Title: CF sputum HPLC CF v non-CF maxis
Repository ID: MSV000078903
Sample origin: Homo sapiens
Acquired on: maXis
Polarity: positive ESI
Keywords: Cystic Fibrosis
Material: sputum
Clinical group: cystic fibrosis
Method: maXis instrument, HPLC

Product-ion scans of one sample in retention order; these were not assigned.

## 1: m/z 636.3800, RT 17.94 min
132.1015	28
136.0750	17
185.1653	46
213.1596	100
214.1631	16
265.1194	20
293.1130	19
295.1655	42
342.2013	54
343.2019	17

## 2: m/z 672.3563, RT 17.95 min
166.0849	28
183.1488	32
211.1439	86
213.0869	23
251.1221	32
258.1096	44
279.1152	30
408.1508	24
415.2324	100
416.2337	28

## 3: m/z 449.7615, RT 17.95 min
120.0814	50
132.1023	100
157.1339	30
166.0852	29
171.1108	48
173.1262	33
199.1793	49
235.1067	32
263.1356	39
279.1707	62

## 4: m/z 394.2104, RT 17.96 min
103.0538	9
120.0806	100
121.0821	7
130.0654	16
166.0851	14
175.0875	26
190.0867	12
201.1227	15
218.0809	6
235.1080	21

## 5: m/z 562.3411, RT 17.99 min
120.0813	71
173.1272	72
201.1230	72
217.1335	96
223.1063	100
231.1693	70
245.1278	89
314.1506	81
332.1619	88
415.2531	77

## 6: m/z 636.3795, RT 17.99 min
132.1018	52
136.0749	43
185.1639	100
213.1602	97
230.1143	63
243.1330	46
265.1171	52
295.1654	65
342.2030	76
343.1997	61

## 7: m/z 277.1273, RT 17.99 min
103.0543	13
108.1003	8
118.0640	10
120.0807	100
121.0830	11
146.0623	9
157.0947	10
166.0885	11
186.0938	15
199.0559	9

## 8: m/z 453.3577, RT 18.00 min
120.0795	43
173.1287	37
199.1798	35
209.1648	100
210.1495	87
226.1930	29
229.1561	31
326.2802	38
336.2256	40
435.3294	37

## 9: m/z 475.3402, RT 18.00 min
120.0797	94
129.1051	25
166.0839	25
183.1131	29
200.1392	69
201.1240	33
215.1384	66
217.1372	31
229.1531	100
245.1848	35

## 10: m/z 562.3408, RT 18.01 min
120.0808	80
173.1286	50
185.0916	60
217.1334	100
223.1073	75
245.1302	76
298.1761	54
314.1504	91
332.1585	68
415.2534	70

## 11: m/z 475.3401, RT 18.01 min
120.0813	71
166.0866	65
185.1673	31
200.1405	79
213.0903	35
215.1382	59
217.1367	42
229.1162	51
229.1539	100
230.1567	34

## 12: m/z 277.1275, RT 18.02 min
93.0727	6
103.0531	13
120.0804	100
121.0839	20
130.0636	5
131.0485	8
158.9917	6
166.0852	9
184.8697	6
186.0887	6

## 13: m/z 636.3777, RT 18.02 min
166.0871	25
185.1648	21
213.1639	29
230.1126	100
243.1366	28
245.1322	32
295.1644	48
298.1363	24
342.2008	33
343.1984	41

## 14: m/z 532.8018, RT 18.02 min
118.0868	18
120.0789	25
132.1006	34
173.1285	52
188.1441	19
201.1242	42
215.1401	100
229.1534	26
243.1358	29
283.1428	22

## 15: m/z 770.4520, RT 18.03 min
227.1026	64
326.1717	96
327.1723	23
425.2362	39
455.2165	25
501.1787	25
526.2830	23
542.3198	100
543.3177	24
554.2815	56

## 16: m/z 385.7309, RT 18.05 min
118.0859	35
120.0813	16
143.0790	13
156.1009	23
199.1083	33
201.1236	100
227.1021	95
228.1036	28
326.1705	70
327.1715	15

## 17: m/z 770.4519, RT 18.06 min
215.1380	26
227.1020	68
326.1709	100
425.2373	60
455.2126	27
501.1830	22
542.3177	96
543.3206	40
554.2822	44
653.3569	25

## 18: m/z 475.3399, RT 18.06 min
120.0810	100
136.0746	45
166.0869	72
167.0858	33
183.1085	30
185.1657	42
201.1234	63
215.1370	41
229.1179	32
229.1534	39

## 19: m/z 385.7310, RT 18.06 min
118.0862	19
120.0814	13
156.1022	13
199.1087	31
201.1228	100
202.1267	17
227.1039	95
298.1813	15
326.1700	71
327.1691	17

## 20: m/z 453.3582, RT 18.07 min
100.1116	57
120.0823	42
173.1278	85
209.1655	74
210.1509	100
212.1373	39
226.1918	43
229.1559	43
326.2780	41
435.3321	37

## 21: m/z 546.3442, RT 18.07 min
120.0809	19
159.0900	13
166.0856	11
191.1170	23
201.1253	15
219.1125	42
229.1186	15
229.1549	100
230.1572	22
263.1396	18

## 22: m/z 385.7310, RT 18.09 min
118.0865	37
120.0800	17
141.1030	16
156.1031	13
199.1062	21
201.1234	100
217.1551	10
227.1033	90
298.1693	13
326.1705	53

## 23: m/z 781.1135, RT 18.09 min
175.0743	24
200.1388	100
201.1395	22
215.1386	17
228.1348	95
229.1582	13
280.1153	31
351.1505	32
504.2632	15
725.3218	14

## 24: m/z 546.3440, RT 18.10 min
120.0805	20
132.0999	11
159.0921	29
191.1184	18
201.1238	20
219.1133	27
229.1186	16
229.1548	100
230.1565	18
298.1366	11

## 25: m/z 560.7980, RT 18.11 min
132.1023	75
223.1080	85
231.1693	42
251.1014	59
252.1066	11
380.1451	100
381.1491	20
398.1664	42
493.2292	15
497.2357	19

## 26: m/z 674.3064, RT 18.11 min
120.0809	27
166.0862	61
231.0974	30
251.1210	100
267.1331	43
277.1174	21
279.1159	93
360.1569	19
378.1651	33
408.1571	40

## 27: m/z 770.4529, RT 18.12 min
136.0769	22
227.1035	61
229.1551	27
326.1716	100
425.2404	38
455.2164	33
501.1834	46
542.3218	88
543.3164	38
554.2834	54

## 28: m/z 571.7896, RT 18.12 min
132.1013	41
215.1395	31
223.1077	100
224.1103	17
231.1719	24
251.1041	56
273.1320	22
274.1348	17
380.1440	49
381.1478	23

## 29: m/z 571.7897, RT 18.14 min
120.0812	16
132.1014	39
215.1387	27
223.1079	100
224.1087	14
240.1019	14
251.1022	71
273.1342	23
301.1282	16
380.1455	46

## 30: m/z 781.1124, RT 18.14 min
193.0838	15
200.1402	55
203.1040	16
215.1404	14
228.1342	100
229.1375	24
280.1135	17
300.1532	14
351.1522	25
576.2693	14

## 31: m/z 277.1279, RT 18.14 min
103.0561	11
107.0501	7
120.0807	100
121.0829	13
132.0837	5
149.0568	6
166.0859	6
168.0823	5
186.0908	5
221.1096	5

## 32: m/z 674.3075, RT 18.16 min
120.0814	31
166.0864	43
231.0970	25
251.1206	100
263.1372	25
267.1339	31
277.1202	27
279.1158	74
378.1662	33
408.1584	40

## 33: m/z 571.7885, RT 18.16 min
120.0810	17
132.1000	44
215.1400	34
223.1079	100
229.1168	17
229.1500	17
251.1036	72
260.0889	20
301.1317	20
380.1477	40

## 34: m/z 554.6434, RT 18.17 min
120.0792	28
166.0850	27
202.0816	38
229.1547	39
230.0778	100
245.0754	48
325.1542	30
328.1873	29
343.1633	39
355.2370	23

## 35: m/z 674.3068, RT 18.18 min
120.0812	51
166.0870	88
231.0966	30
251.1217	100
263.1389	57
267.1352	38
277.1182	43
279.1163	100
378.1657	30
408.1605	48

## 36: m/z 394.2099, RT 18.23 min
120.0806	46
121.0847	11
138.0897	9
141.1012	17
156.1009	27
166.0889	17
183.1102	15
201.1239	100
202.1260	15
203.1312	9

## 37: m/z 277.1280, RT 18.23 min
103.0559	16
118.8711	4
120.0811	100
121.0843	14
122.0986	4
130.0656	7
131.0496	5
146.0599	6
160.0412	4
225.0740	4

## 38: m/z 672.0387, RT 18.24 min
118.0856	13
120.0819	18
132.1021	11
166.0840	16
215.1403	10
229.1548	15
263.1399	100
264.1420	25
323.1714	41
457.2570	14

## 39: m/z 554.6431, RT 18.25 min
120.0811	14
159.0872	9
185.0539	15
202.0815	24
229.1555	25
230.0769	100
297.1528	12
343.1595	21
388.1858	10
517.3091	15

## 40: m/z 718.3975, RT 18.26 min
136.0772	12
229.1194	13
263.1382	100
264.1428	12
343.1606	74
344.1606	21
391.1912	16
428.2508	28
429.2547	18
456.2474	26

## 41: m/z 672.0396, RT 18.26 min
120.0819	24
166.0818	15
215.1400	17
229.1549	14
263.1391	100
264.1419	15
295.1812	17
323.1688	34
324.1711	20
431.2256	16

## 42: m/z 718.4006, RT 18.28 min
229.1182	21
263.1389	91
264.1404	18
279.1324	17
343.1605	100
344.1560	16
428.2501	38
429.2551	16
456.2412	21
457.2423	20

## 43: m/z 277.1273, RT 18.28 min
102.0463	7
103.0549	11
107.0466	7
120.0803	100
121.0865	7
130.0665	11
155.0876	7
163.0710	7
195.0871	8
212.0344	7

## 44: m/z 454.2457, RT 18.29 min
113.0684	23
114.0530	20
132.1022	95
199.1789	25
227.1745	56
229.1535	100
230.0748	36
231.1649	23
315.1629	20
343.1628	45

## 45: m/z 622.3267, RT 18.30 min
120.0803	35
129.0998	14
136.0755	14
215.1410	14
217.0834	15
245.0771	100
246.0802	17
330.1630	15
358.1612	66
359.1637	14

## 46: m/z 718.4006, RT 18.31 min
120.0796	26
229.1206	16
263.1395	100
264.1429	19
279.1366	23
343.1624	82
344.1624	37
428.2494	55
429.2501	20
456.2437	15

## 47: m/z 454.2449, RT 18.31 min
120.0820	29
132.1008	59
199.1798	56
211.1441	27
213.1596	24
227.1758	44
229.1549	100
230.0755	34
277.1192	25
343.1617	30

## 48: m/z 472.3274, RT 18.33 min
143.1173	18
155.1186	24
183.1144	42
199.1818	21
200.1390	88
201.1240	100
215.1379	32
228.1339	20
229.1183	25
229.1545	18

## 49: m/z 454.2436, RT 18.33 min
120.0807	24
132.1018	57
199.1856	24
213.1584	30
227.1731	33
229.1547	100
230.1562	28
245.1851	44
326.2394	29
343.1580	33

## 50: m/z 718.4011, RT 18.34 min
129.1013	17
212.1466	15
229.1153	17
263.1375	100
264.1422	21
329.1890	15
343.1603	45
344.1552	22
345.1400	16
456.2446	26

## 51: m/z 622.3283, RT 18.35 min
120.0795	13
185.1634	18
213.1609	14
217.0819	13
245.0764	100
265.1542	21
312.1543	15
340.1518	21
358.1606	78
359.1649	14

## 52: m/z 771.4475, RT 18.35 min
200.1366	36
228.1342	84
229.1541	100
388.0987	45
412.1826	66
430.1894	47
501.1790	35
525.2692	44
526.2652	34
543.2791	45

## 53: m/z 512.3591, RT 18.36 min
120.0808	31
127.0859	37
143.1189	25
155.0813	100
156.0829	15
171.1081	16
215.1372	19
229.1520	16
240.1718	32
268.1641	68

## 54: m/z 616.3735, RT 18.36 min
129.1030	17
215.1392	38
225.1227	12
242.1825	8
243.1338	100
244.1354	17
261.1390	7
338.2081	12
356.2169	17
374.2261	7

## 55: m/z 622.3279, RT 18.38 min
136.0736	12
201.1236	23
215.1404	11
229.1187	13
245.0768	100
263.1369	12
265.1550	19
330.1665	13
340.1500	19
358.1591	55

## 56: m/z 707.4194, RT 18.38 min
171.1122	99
215.1392	50
229.1531	34
243.1328	47
284.1960	85
295.1649	83
300.1504	28
406.1992	55
413.2368	100
414.2390	49

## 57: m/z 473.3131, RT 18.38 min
183.1120	18
185.1659	18
200.1386	45
201.1234	100
215.1387	36
229.1200	19
229.1552	29
230.1195	16
245.1857	30
263.1376	20

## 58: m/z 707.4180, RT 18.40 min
171.1113	38
229.1530	24
243.1325	46
284.1978	81
295.1661	52
385.2473	20
406.1971	30
413.2387	100
414.2376	33
477.2380	18

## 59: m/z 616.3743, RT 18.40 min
129.1024	21
136.0741	11
215.1387	29
225.1221	25
242.1831	16
243.1330	100
244.1369	15
260.1963	23
338.2080	11
356.2184	20

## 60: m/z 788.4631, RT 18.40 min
229.1531	22
243.1327	37
302.1332	65
303.1378	24
387.2233	22
415.2191	100
416.2176	20
528.3051	35
639.3300	30
657.3490	23

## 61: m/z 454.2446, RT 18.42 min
113.0704	27
114.0546	35
120.0811	25
132.1014	100
227.1763	25
229.1562	22
230.0766	55
272.1600	31
277.1176	26
343.1621	65

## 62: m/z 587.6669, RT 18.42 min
186.1241	24
197.0908	26
201.1237	21
214.1184	35
229.1158	26
229.1522	20
329.1449	100
342.2014	23
356.2163	27
455.2872	30

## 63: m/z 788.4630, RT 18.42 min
229.1191	23
243.1341	43
302.1348	69
374.2319	25
387.2243	24
415.2174	100
416.2223	29
500.3017	27
528.3063	68
657.3459	37

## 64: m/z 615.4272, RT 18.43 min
129.1019	53
215.1389	43
225.1239	48
242.1853	24
243.1340	100
244.1365	16
260.1957	41
338.2087	20
356.2188	33
373.2855	19

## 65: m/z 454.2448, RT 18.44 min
114.0548	28
120.0806	34
132.1027	100
199.1805	36
227.1742	79
229.1538	29
230.0767	86
272.1606	39
277.1175	26
343.1609	57

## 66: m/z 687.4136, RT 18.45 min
201.0871	58
215.1372	20
227.1753	14
243.1330	79
261.1461	20
314.1712	100
315.1732	32
356.2156	26
427.2564	34
443.2106	22

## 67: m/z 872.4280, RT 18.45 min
231.1699	14
254.1058	14
266.1535	13
415.2557	100
416.2520	13
417.2502	14
426.1906	14
502.2876	13
629.2960	11
770.3299	12

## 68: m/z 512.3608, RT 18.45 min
127.0877	41
155.0822	100
171.1131	15
183.1472	14
215.1377	19
229.1551	18
240.1718	25
245.1875	12
268.1660	66
353.2541	15

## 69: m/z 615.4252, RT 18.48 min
118.0849	17
129.1028	72
215.1389	17
225.1221	49
229.1191	17
242.1866	29
243.1335	70
260.1951	100
329.2237	17
356.2178	29

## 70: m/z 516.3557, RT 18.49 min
120.0806	25
132.1015	23
143.1178	80
155.0806	25
171.1133	100
187.1443	69
215.1380	80
233.1493	69
284.1983	35
328.2220	29

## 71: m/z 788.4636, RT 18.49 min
243.1335	32
302.1363	64
374.2257	17
387.2257	24
415.2179	100
416.2209	26
510.2906	21
528.3038	47
529.3077	24
657.3452	21

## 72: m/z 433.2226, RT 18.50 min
130.0643	20
132.0815	62
143.0455	87
144.0806	23
158.0838	39
159.0912	49
187.0862	54
239.0814	20
274.1192	100
275.1211	26

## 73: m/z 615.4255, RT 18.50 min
120.0804	27
129.1029	58
197.1292	21
225.1236	81
226.1271	20
242.1864	51
243.1325	100
260.1965	71
356.2186	40
373.2779	23

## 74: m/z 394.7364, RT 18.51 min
102.0551	35
120.0818	38
132.1013	73
133.1086	17
173.0921	50
197.1283	34
243.1353	78
284.1266	20
302.1330	100
387.2251	24

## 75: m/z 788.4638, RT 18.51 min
243.1339	19
302.1346	83
374.2301	18
387.2231	21
415.2182	100
416.2221	21
500.3074	23
528.3043	45
529.3034	17
657.3430	30

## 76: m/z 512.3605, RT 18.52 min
120.0805	12
127.0873	22
155.0812	100
156.0841	13
171.1125	8
215.1384	10
240.1697	22
268.1647	46
284.1974	9
353.2525	8

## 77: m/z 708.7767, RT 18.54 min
120.0652	100
129.1012	57
219.1338	41
229.1155	29
229.1512	34
342.2025	34
404.2489	37
415.2485	28
433.2014	30
456.2873	26

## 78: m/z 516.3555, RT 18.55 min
120.0805	79
132.1028	30
136.0746	31
143.1178	100
155.0814	46
171.1124	55
187.1443	42
215.1378	98
233.1494	65
328.2238	34

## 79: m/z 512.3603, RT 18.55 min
120.0811	18
127.0851	56
155.0812	100
183.1507	18
215.1391	17
240.1709	34
245.1846	18
250.1552	19
268.1633	66
353.2582	19

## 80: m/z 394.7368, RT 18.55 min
120.0805	44
132.1014	67
166.0877	40
173.0914	64
174.0932	19
197.1273	41
215.1365	21
243.1327	46
302.1335	100
303.1332	21

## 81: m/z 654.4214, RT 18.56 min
182.0789	12
201.1210	16
229.1187	27
229.1507	14
230.1241	18
342.2015	100
343.2066	22
410.2136	12
441.2700	54
442.2708	24

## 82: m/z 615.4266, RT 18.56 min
129.1024	100
225.1231	48
226.1282	11
242.1863	44
243.1343	91
260.1974	75
328.2227	15
356.2166	22
373.1880	18
373.2785	19

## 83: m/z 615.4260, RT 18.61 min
129.1022	89
132.1012	19
197.1280	19
225.1234	73
242.1870	44
243.1329	100
260.1970	72
261.1979	21
356.2170	44
373.1893	17

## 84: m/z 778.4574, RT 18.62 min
213.1584	22
242.1500	100
295.1652	26
327.2389	32
342.1996	22
355.2348	45
371.1910	24
385.2091	24
484.2767	87
647.3368	22

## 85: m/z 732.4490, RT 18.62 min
120.0809	17
171.1144	16
205.0998	10
231.1712	15
280.1663	14
298.1761	21
318.1843	14
415.2541	100
416.2593	29
562.3254	22

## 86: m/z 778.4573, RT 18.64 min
242.1485	100
327.2365	28
342.2017	19
355.2335	82
406.2014	23
413.2406	21
456.2849	35
484.2748	91
485.2779	21
647.3367	28

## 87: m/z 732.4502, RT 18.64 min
120.0805	25
129.0989	10
185.0927	14
270.1823	13
280.1647	17
298.1776	20
318.1828	13
415.2546	100
416.2573	35
562.3226	18

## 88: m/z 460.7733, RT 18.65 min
103.0536	7
120.0809	100
121.0842	8
171.1143	8
187.0702	10
187.1436	31
215.1397	18
229.1570	8
237.1229	34
258.1111	9

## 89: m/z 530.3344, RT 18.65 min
120.0801	41
143.1183	53
159.0882	32
171.1138	43
201.1231	91
202.1255	26
229.1202	71
286.1399	100
287.1427	36
301.1513	19

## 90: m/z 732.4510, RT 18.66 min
120.0807	18
171.1139	12
185.0932	11
280.1640	8
298.1739	21
300.1566	7
318.1893	7
415.2553	100
416.2587	23
562.3206	19

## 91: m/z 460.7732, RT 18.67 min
120.0807	100
121.0849	10
132.1015	10
187.1438	24
215.1397	30
237.1214	26
258.1096	17
269.1851	12
328.2160	8
330.1420	8

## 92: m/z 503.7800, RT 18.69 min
113.0703	46
114.0539	45
120.0819	31
132.1014	100
158.1185	37
263.1391	27
272.1597	58
277.1184	36
302.1132	28
329.1448	52

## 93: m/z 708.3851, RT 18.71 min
159.0900	20
185.0931	21
229.1531	31
231.1699	38
263.1398	27
299.1746	19
415.2550	100
430.1570	33
562.3189	54
563.3280	23

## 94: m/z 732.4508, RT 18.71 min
120.0809	17
171.1138	13
229.1177	14
280.1653	20
298.1756	16
300.1581	13
415.2525	100
416.2542	29
417.2528	19
562.3235	16

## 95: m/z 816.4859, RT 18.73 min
216.0991	41
300.1691	41
315.1662	55
400.2554	35
428.2494	73
501.2437	84
517.2972	54
596.3178	65
597.3200	34
614.3248	100

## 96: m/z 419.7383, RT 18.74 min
130.0660	36
132.0826	30
159.0920	100
166.0850	22
170.0601	86
182.0785	26
187.0874	41
200.1459	24
272.1743	70
273.1763	23

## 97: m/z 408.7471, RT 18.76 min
120.0801	36
128.1077	90
159.0914	56
182.0813	44
203.1382	33
245.1293	34
263.1377	100
272.1762	44
287.1964	80
297.1557	28

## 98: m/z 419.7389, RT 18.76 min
120.0801	43
130.0653	30
132.0806	51
159.0919	97
160.0951	32
170.0605	55
187.0883	42
255.1501	43
272.1763	100
273.1812	25

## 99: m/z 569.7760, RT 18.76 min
120.0815	70
166.0861	100
167.0877	14
201.1193	14
215.1397	20
229.1559	28
233.1111	12
265.1563	36
339.1698	21
385.1865	13

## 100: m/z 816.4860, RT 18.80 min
300.1684	55
315.1673	100
316.1672	39
428.2497	96
501.2437	81
517.3009	75
596.3190	48
614.3276	86
615.3291	60
727.4167	38
